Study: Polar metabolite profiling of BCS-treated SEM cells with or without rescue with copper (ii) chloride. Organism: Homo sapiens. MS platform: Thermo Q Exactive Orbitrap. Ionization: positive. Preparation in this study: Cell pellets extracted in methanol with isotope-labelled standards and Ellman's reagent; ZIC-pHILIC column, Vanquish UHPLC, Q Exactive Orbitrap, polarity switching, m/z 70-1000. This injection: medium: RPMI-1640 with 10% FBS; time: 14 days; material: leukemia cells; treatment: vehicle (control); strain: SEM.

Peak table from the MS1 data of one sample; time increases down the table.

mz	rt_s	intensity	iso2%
193.002	8	2.5e5	-
171.101	14	5.5e4	-
171.101	22	6.7e4	-
339.310	41	6.6e4	-
457.303	51	5.5e4	-
171.102	54	7.0e4	-
210.197	54	5.8e4	-
146.980	65	3.0e5	-
457.303	67	6.3e4	-
199.217	75	7.2e4	-
152.071	81	5.5e4	-
182.190	82	1.2e5	-
211.180	97	1.9e5	-
171.102	97	6.0e4	-
909.541	104	2.6e5	-
367.004	104	1.6e5	-
397.344	105	4.5e5	-
280.263	105	4.5e5	-
928.587	105	4.4e5	-
395.365	105	4.3e5	-
339.288	105	4.3e5	-
653.547	105	3.1e5	-
834.526	105	2.3e5	-
651.531	105	2.1e5	-
774.536	107	6.9e5	-
603.534	107	6.4e5	-
740.518	107	5.9e5	-
684.549	107	5.7e5	-
612.551	107	5.4e5	-
658.538	107	4.5e5	-
918.368	107	4.3e5	-
686.566	107	4.1e5	-
865.572	107	4.0e5	-
876.552	107	3.7e5	-
100.509	107	3.7e5	-
87.839	107	3.7e5	-
610.536	107	3.1e5	-
864.564	107	2.9e5	-
662.568	107	2.8e5	-
660.553	107	2.4e5	-
863.556	107	2.3e5	-
443.303	107	1.9e5	-
520.508	108	7.3e5	-
692.289	108	6.6e5	-
672.269	108	6.4e5	-
646.252	108	6.0e5	-
684.196	108	4.6e5	-
688.259	108	3.9e5	-
695.352	108	3.6e5	-
693.323	108	3.6e5	-
610.179	108	3.5e5	-
92.732	109	7.3e5	-
742.533	109	7.2e5	-
81.505	109	7.0e5	-
462.966	109	6.9e5	-
87.175	109	6.8e5	-
764.551	109	6.7e5	-
824.610	109	6.5e5	-
190.050	109	6.4e5	-
86.951	109	6.0e5	-
878.563	109	5.8e5	-
89.953	109	5.5e5	-
638.568	109	4.8e5	-
167.034	109	4.5e5	-
685.198	109	4.2e5	-
85.394	109	3.8e5	-
728.553	109	3.6e5	-
81.617	109	3.3e5	-
88.288	109	3.0e5	-
584.523	109	2.7e5	-
870.988	111	7.2e5	-
820.579	111	7.1e5	-
92.508	111	7.1e5	-
778.530	111	6.5e5	-
742.570	111	6.4e5	-
90.177	111	6.0e5	-
864.634	111	5.6e5	-
716.518	111	4.9e5	-
321.314	111	4.9e5	-
90.290	111	4.6e5	-
84.731	111	4.6e5	-
758.214	111	4.6e5	-
89.729	111	4.3e5	-
816.585	111	4.2e5	-
738.538	111	4.0e5	-
852.546	111	3.9e5	-
88.512	111	3.5e5	-
92.956	111	3.4e5	-
449.148	111	3.1e5	-
690.501	111	3.0e5	-
678.499	112	7.2e5	-
87.397	112	6.9e5	-
730.569	112	6.5e5	-
477.378	112	6.5e5	-
754.528	112	6.0e5	-
295.226	112	5.7e5	-
125.000	112	5.0e5	-
421.316	112	4.8e5	-
392.253	112	4.8e5	-
339.215	112	3.8e5	-
438.971	112	3.7e5	-
447.346	112	2.9e5	-
740.553	112	2.9e5	-
87.062	112	2.6e5	-
233.153	114	7.3e5	-
321.241	114	6.8e5	-
664.525	114	6.7e5	-
842.652	114	5.0e5	-
82.951	114	4.9e5	-
282.279	114	4.7e5	-
159.065	114	4.5e5	-
255.122	114	4.5e5	-
221.117	114	4.4e5	-
81.618	114	4.4e5	-
78.503	114	4.2e5	-
692.516	114	4.1e5	-
279.231	114	3.9e5	-
87.846	114	3.0e5	-
640.583	114	2.7e5	-
662.436	114	2.1e5	-
78.174	115	7.2e5	-
556.300	115	7.1e5	-
295.189	115	5.3e5	-
293.211	115	5.2e5	-
306.125	115	5.1e5	-
281.174	115	5.0e5	-
267.195	115	4.6e5	-
199.169	115	4.2e5	-
237.112	115	4.0e5	-
82.955	115	3.8e5	-
287.200	115	3.7e5	-
337.237	115	3.7e5	-
277.179	115	3.2e5	-
743.538	115	2.7e5	-
731.601	117	6.5e5	-
549.978	117	5.8e5	-
293.195	117	5.5e5	-
331.001	117	5.0e5	-
277.216	117	4.7e5	-
209.117	117	4.7e5	-
294.226	117	4.5e5	-
287.236	117	4.3e5	-
349.200	117	4.1e5	-
424.025	117	3.7e5	-
354.263	117	3.3e5	-
247.226	117	3.2e5	-
193.122	117	2.9e5	-
316.198	117	2.8e5	-
294.205	117	2.3e5	-
305.210	118	6.5e5	-
243.183	118	5.9e5	-
263.164	118	5.8e5	-
717.585	118	5.0e5	-
278.094	118	4.7e5	-
321.205	118	4.5e5	-
384.294	118	4.3e5	-
251.000	118	4.2e5	-
528.272	118	4.2e5	-
256.227	118	4.1e5	-
368.242	118	3.6e5	-
345.204	118	3.5e5	-
279.180	118	3.5e5	-
251.164	118	3.5e5	-
237.185	118	3.2e5	-
309.205	118	2.7e5	-
209.059	120	7.3e5	-
689.552	120	6.5e5	-
149.054	120	6.1e5	-
550.351	120	5.9e5	-
101.060	120	5.6e5	-
293.174	120	4.9e5	-
572.332	120	4.9e5	-
255.159	120	4.9e5	-
247.169	120	4.8e5	-
303.194	120	4.4e5	-
307.226	120	4.4e5	-
181.122	120	4.2e5	-
249.185	120	4.0e5	-
78.285	120	3.7e5	-
291.195	120	3.7e5	-
352.247	120	3.5e5	-
289.216	120	3.5e5	-
275.200	120	3.3e5	-
195.138	120	3.3e5	-
305.247	120	3.2e5	-
972.727	120	2.5e5	-
272.185	120	2.4e5	-
366.226	120	2.4e5	-
261.185	120	2.3e5	-
335.221	121	6.9e5	-
333.205	121	6.9e5	-
269.138	121	4.9e5	-
501.114	121	4.5e5	-
155.107	121	4.4e5	-
219.174	121	4.4e5	-
235.154	121	4.1e5	-
286.248	121	3.9e5	-
326.252	121	3.8e5	-
307.189	121	3.8e5	-
522.319	121	3.6e5	-
